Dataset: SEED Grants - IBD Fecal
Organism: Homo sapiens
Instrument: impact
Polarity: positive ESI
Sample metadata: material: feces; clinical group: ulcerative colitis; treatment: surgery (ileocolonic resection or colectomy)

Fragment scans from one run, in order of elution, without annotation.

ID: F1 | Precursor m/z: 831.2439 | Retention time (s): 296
  peak_mz        RA
  80.0521         9
  87.0412        11
  89.0570        43
 102.0648        33
 117.0884        11
 124.0775        42
 133.0824       100
 146.0903        27
 155.0947        17
 168.1041        13
 175.0925        10
 177.1078        48
 199.1212        10
 221.1337        12
$$$$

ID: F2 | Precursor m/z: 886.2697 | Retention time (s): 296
  peak_mz        RA
  80.0518         9
  87.0409        12
  89.0566        41
 102.0641        28
 124.0765        38
 131.0656         7
 133.0815       100
 146.0892        27
 155.0946        15
 168.1024         9
 175.0906         7
 177.1072        48
 199.1194         7
 221.1329        12
$$$$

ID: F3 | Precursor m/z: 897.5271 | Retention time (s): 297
  peak_mz        RA
  80.0518         9
  87.0408        10
  89.0565        40
 102.0640        26
 124.0766        39
 131.0654         8
 133.0816       100
 146.0893        28
 155.0944        16
 168.1024        11
 175.0914         8
 177.1071        52
 199.1199         7
 221.1326        14
$$$$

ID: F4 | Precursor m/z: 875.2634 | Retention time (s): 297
  peak_mz        RA
  80.0517         9
  87.0407        12
  89.0566        38
 102.0642        28
 124.0764        39
 131.0659         8
 133.0816       100
 146.0890        32
 155.0948        16
 168.1024        10
 175.0914         8
 177.1074        45
 199.1196         7
 221.1315        13
$$$$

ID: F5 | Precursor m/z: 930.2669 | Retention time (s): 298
  peak_mz        RA
  80.0494         8
  87.0384        10
  89.0539        39
 102.0611        24
 124.0730        37
 131.0613         7
 133.0776       100
 146.0850        27
 155.0903        15
 168.0969        10
 175.0856         8
 177.1019        50
 199.1142         7
 221.1259        14
$$$$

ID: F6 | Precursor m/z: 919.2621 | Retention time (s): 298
  peak_mz        RA
  80.0490         8
  87.0387        11
  89.0539        40
 102.0609        24
 124.0729        37
 131.0618         8
 133.0775       100
 146.0847        28
 155.0900        18
 168.0968        12
 175.0856         8
 177.1021        53
 199.1144         8
 221.1257        15
$$$$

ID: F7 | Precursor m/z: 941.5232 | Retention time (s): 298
  peak_mz        RA
  87.0380        10
  89.0538        38
 102.0610        25
 117.0836         7
 124.0730        37
 131.0617         9
 133.0776       100
 146.0848        28
 155.0898        16
 168.0970        12
 175.0860         8
 177.1019        55
 199.1141         7
 221.1264        16
$$$$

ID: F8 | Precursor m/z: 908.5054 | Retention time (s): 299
  peak_mz        RA
  73.0232         6
  80.0492         7
  87.0383         9
  89.0539        37
 102.0607        24
 124.0725        38
 133.0774       100
 146.0844        23
 155.0893        17
 168.0964        10
 175.0863         7
 177.1020        49
 199.1139         8
 221.1256        12
$$$$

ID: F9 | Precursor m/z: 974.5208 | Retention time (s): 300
  peak_mz        RA
  87.0367        11
  89.0521        39
 102.0589        21
 117.0812         8
 124.0705        33
 131.0592         9
 133.0748       100
 144.0654         8
 146.0819        24
 155.0867        13
 168.0937        11
 175.0813         8
 177.0983        53
 221.1215        17
$$$$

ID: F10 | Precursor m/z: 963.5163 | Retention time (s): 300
  peak_mz        RA
  80.0477         7
  87.0366        12
  89.0518        42
 102.0589        22
 124.0703        36
 131.0591         9
 133.0748       100
 144.0645         9
 146.0819        29
 155.0859        16
 168.0935        12
 175.0824         9
 177.0983        52
 221.1211        17
$$$$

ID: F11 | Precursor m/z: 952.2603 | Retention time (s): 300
  peak_mz        RA
  80.0477         8
  87.0366        10
  89.0518        40
 102.0585        26
 117.0810         7
 124.0702        31
 131.0587         7
 133.0747       100
 146.0814        25
 155.0866        17
 168.0942        11
 175.0822         7
 177.0987        49
 221.1216        16
$$$$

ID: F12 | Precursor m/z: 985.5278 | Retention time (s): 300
  peak_mz        RA
  87.0367         9
  89.0521        37
 102.0590        20
 117.0815         8
 124.0702        33
 131.0589         8
 133.0748       100
 144.0652         7
 146.0818        24
 155.0862        14
 168.0937        12
 175.0818         9
 177.0982        55
 221.1219        17
$$$$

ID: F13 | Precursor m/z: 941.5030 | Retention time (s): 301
  peak_mz        RA
  87.0368        13
  89.0521        38
 102.0587        25
 124.0706        42
 131.0604         8
 133.0748       100
 144.0645        13
 146.0817        29
 155.0864        14
 168.0927        11
 175.0790         9
 177.0983        58
 221.1198        15
 265.1461         8
$$$$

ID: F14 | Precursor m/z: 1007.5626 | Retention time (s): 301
  peak_mz        RA
  87.0388        12
  89.0544        40
 102.0610        20
 117.0830         7
 124.0733        28
 133.0779       100
 144.0687        11
 146.0854        25
 155.0911        12
 166.0803        11
 168.0978        11
 175.0872        10
 177.1026        52
 221.1267        17
$$$$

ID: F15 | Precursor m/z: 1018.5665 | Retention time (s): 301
  peak_mz        RA
  89.0541        36
 102.0612        16
 124.0730        29
 131.0620         8
 133.0779       100
 144.0693        13
 146.0851        20
 155.0899        12
 166.0808         9
 168.0976        11
 175.0866         9
 177.1023        53
 188.0934         9
 221.1265        17
$$$$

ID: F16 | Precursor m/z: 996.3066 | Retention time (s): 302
  peak_mz        RA
  80.0491        10
  87.0384        12
  89.0540        39
 102.0612        24
 124.0731        31
 133.0779       100
 144.0683         9
 146.0853        26
 155.0905        14
 166.0818        15
 168.0976        12
 175.0866         8
 177.1025        58
 221.1267        20
$$$$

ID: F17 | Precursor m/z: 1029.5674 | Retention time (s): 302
  peak_mz        RA
  89.0543        37
 102.0618        20
 124.0732        29
 131.0622        10
 133.0775       100
 144.0678        16
 146.0860        27
 155.0903        16
 166.0809        18
 168.0982        13
 175.0861         9
 177.1028        60
 188.0931        10
 221.1265        20
$$$$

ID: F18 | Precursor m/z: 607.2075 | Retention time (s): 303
  peak_mz        RA
  58.0406         7
  73.0258        20
  80.0513        18
  87.0405        15
  89.0561        58
 102.0636        46
 124.0761        49
 133.0808       100
 134.0844         6
 144.0721         6
 146.0886        24
 155.0940        13
 177.1062        39
 221.1319         7
$$$$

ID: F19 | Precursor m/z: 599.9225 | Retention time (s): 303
  peak_mz        RA
  58.0404         8
  73.0256        23
  80.0513        20
  87.0407        16
  89.0563        68
 102.0635        50
 124.0759        54
 133.0809       100
 134.0842         7
 144.0716         8
 146.0886        23
 155.0942        11
 177.1060        44
 221.1325         8
$$$$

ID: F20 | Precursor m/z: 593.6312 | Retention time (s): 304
  peak_mz        RA
  58.0400         8
  73.0258        22
  80.0515        23
  87.0408        14
  89.0561        66
 102.0636        49
 124.0762        53
 133.0810       100
 144.0717         8
 146.0884        20
 155.0935         8
 168.1019         5
 177.1065        41
 221.1311         7
$$$$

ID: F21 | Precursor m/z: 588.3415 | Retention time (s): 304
  peak_mz        RA
  58.0406         9
  73.0256        19
  80.0512        17
  87.0406        11
  89.0562        56
 102.0635        44
 124.0763        42
 133.0807       100
 134.0843         6
 144.0723         8
 146.0886        23
 155.0945        11
 177.1063        34
 221.1314         7
$$$$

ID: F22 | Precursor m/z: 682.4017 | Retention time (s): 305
  peak_mz        RA
  73.0261        15
  80.0519        18
  87.0411        16
  89.0566        65
 102.0641        41
 124.0766        46
 133.0816       100
 144.0723        16
 146.0890        25
 155.0945        10
 166.0854        11
 177.1069        46
 188.0982         8
 221.1328         9
$$$$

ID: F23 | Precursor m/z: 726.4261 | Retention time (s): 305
  peak_mz        RA
  73.0263        11
  80.0513        13
  87.0408        10
  89.0566        57
 102.0636        36
 124.0767        48
 133.0815       100
 144.0729        19
 146.0893        30
 155.0943        10
 166.0851        14
 168.1018        11
 177.1071        53
 221.1327        14
$$$$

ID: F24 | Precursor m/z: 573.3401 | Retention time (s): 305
  peak_mz        RA
  58.0405        10
  73.0259        22
  80.0518        25
  87.0407        18
  89.0567        71
 102.0643        48
 124.0768        59
 133.0816       100
 134.0850         8
 144.0726        16
 146.0892        28
 155.0949        11
 177.1072        51
 221.1328        10
$$$$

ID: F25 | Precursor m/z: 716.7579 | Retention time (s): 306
  peak_mz        RA
  73.0256        11
  80.0519        14
  87.0410        14
  89.0568        57
 102.0647        30
 124.0762        47
 133.0816       100
 144.0723        28
 146.0888        20
 166.0853        20
 168.1017        15
 177.1075        52
 188.0999        16
 221.1329        14
$$$$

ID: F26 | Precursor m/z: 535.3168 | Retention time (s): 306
  peak_mz        RA
  73.0264        35
  80.0521        22
  87.0411        24
  89.0568        75
 102.0649        52
 124.0771        62
 133.0828       100
 137.0617        16
 144.0728        23
 146.0902        22
 152.0560        18
 174.0673        31
 177.1080        65
 196.0803        24
$$$$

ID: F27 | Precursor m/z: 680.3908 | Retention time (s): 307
  peak_mz        RA
  73.0263        11
  80.0523        12
  89.0571        54
 102.0645        37
 124.0771        41
 133.0823       100
 134.0860        11
 144.0736        30
 146.0905        27
 166.0865        26
 177.1074        47
 188.0991        16
 210.1124        13
 221.1336        17
$$$$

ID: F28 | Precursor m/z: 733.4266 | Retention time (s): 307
  peak_mz        RA
  87.0413        17
  89.0569        42
 102.0646        32
 124.0776        47
 133.0823       100
 144.0727        35
 146.0895        31
 166.0863        21
 177.1078        56
 188.0988        24
 221.1334        20
 731.0049        14
 731.2051        24
 731.4083        20
$$$$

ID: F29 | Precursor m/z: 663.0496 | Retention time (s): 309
  peak_mz        RA
  73.0270        12
  80.0527         9
  87.0416        16
  89.0573        58
 102.0653        31
 124.0778        38
 133.0828       100
 144.0737        31
 146.0905        27
 166.0871        20
 168.1044        11
 177.1094        44
 188.0998        12
 221.1363        15
$$$$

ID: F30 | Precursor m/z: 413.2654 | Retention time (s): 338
  peak_mz        RA
 159.1142         3
 413.2647       100
$$$$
